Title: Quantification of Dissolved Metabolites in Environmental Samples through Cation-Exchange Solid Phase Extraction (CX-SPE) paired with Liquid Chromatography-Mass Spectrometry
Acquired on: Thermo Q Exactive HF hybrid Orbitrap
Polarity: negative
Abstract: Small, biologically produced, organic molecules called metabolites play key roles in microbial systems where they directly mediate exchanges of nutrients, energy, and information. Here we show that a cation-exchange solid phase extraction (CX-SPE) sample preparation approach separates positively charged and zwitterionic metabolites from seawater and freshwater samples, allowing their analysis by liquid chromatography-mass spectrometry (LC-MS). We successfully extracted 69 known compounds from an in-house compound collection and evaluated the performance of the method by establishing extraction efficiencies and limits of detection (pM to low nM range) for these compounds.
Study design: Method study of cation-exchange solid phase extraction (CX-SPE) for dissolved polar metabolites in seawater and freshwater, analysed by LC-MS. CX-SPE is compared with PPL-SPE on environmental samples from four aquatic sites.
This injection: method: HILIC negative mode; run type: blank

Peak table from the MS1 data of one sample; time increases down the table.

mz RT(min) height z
180.077 13.47 6.1e4 -
61.036 13.47 5.9e4 -
135.019 13.47 5.8e4 -
112.003 13.47 5.8e4 -
112.051 13.47 5.8e4 -
181.073 13.47 5.7e4 -
168.077 13.47 5.5e4 -
132.029 13.47 5.5e4 -
162.030 13.47 5.0e4 -
112.014 13.47 4.9e4 -
188.939 13.48 3.6e5 -
121.029 13.48 3.5e5 -
294.904 13.48 3.1e5 -
212.132 13.48 5.6e4 -
256.977 13.48 5.2e4 -
194.997 13.50 7.1e4 -
61.996 13.52 2.8e5 -
61.008 13.52 5.2e4 -
187.098 13.52 5.1e4 -
193.035 13.52 4.7e4 -
85.040 13.55 6.9e4 -
96.969 13.57 1.8e5 -
61.003 13.57 5.7e4 -
101.980 13.57 5.6e4 -
228.982 13.58 1.9e5 -
440.861 13.58 7.0e4 -
122.002 13.58 5.3e4 -
181.014 13.60 2.4e5 -
245.013 13.60 1.3e5 -
115.003 13.62 2.6e5 -
158.072 13.63 6.1e4 -
188.094 13.63 5.8e4 -
115.050 13.63 5.2e4 -
232.084 13.63 4.7e4 -
134.017 13.65 1.3e5 -
216.981 13.65 1.0e5 -
78.918 13.65 7.1e4 -
169.052 13.65 6.1e4 -
159.031 13.65 5.5e4 -
84.027 13.65 5.3e4 -
89.023 13.67 8.2e4 -
116.959 13.67 6.2e4 -
172.051 13.68 5.2e4 -
171.983 13.70 9.4e4 -
61.998 13.70 8.0e4 -
107.986 13.72 1.8e5 -
113.986 13.72 4.8e4 -
310.879 13.77 8.5e4 -
195.992 13.77 7.6e4 -
78.958 13.77 7.5e4 -
155.036 13.77 5.9e4 -
61.017 13.78 8.0e4 -
104.024 13.80 6.5e4 -
122.035 13.81 3.7e5 -
108.019 13.86 2.1e5 -
132.020 13.86 5.9e4 -
143.035 13.86 5.0e4 -
268.925 13.88 9.8e4 -
118.951 13.88 5.3e4 -
215.002 13.90 3.2e5 1
61.027 13.93 4.9e4 -
170.004 13.95 1.7e5 -
211.003 13.95 4.8e4 -
281.052 13.96 1.0e5 -
226.995 13.98 1.3e5 -
66.009 14.01 3.5e5 -
183.491 14.01 1.5e5 -
69.008 14.01 1.2e5 -
94.004 14.01 1.1e5 -
237.090 14.01 6.9e4 -
200.058 14.01 6.6e4 -
191.999 14.01 5.2e4 -
182.047 14.01 4.9e4 -
158.055 14.01 4.6e4 -
222.968 14.03 1.0e5 -
262.961 14.03 6.2e4 -
76.987 14.03 5.0e4 -
271.999 14.05 8.4e4 2
164.986 14.06 4.6e4 -
114.935 14.08 9.8e4 -
155.988 14.09 2.5e5 -
61.017 14.09 9.9e4 -
138.978 14.13 2.3e5 -
197.999 14.13 8.2e4 -
181.661 14.13 4.9e4 -
180.996 14.16 2.4e5 -
116.034 14.18 5.6e4 -
181.331 14.24 7.9e4 -
224.906 14.24 7.7e4 -
158.934 14.24 7.3e4 -
115.029 14.24 5.4e4 -
177.981 14.28 1.2e5 -
264.899 14.28 5.3e4 -
61.026 14.29 5.2e4 -
117.045 14.37 5.6e4 -
122.035 14.39 3.5e5 -
434.898 14.39 9.0e4 -
151.062 14.39 6.0e4 -
180.981 14.41 1.6e5 -
188.994 14.44 1.4e5 -
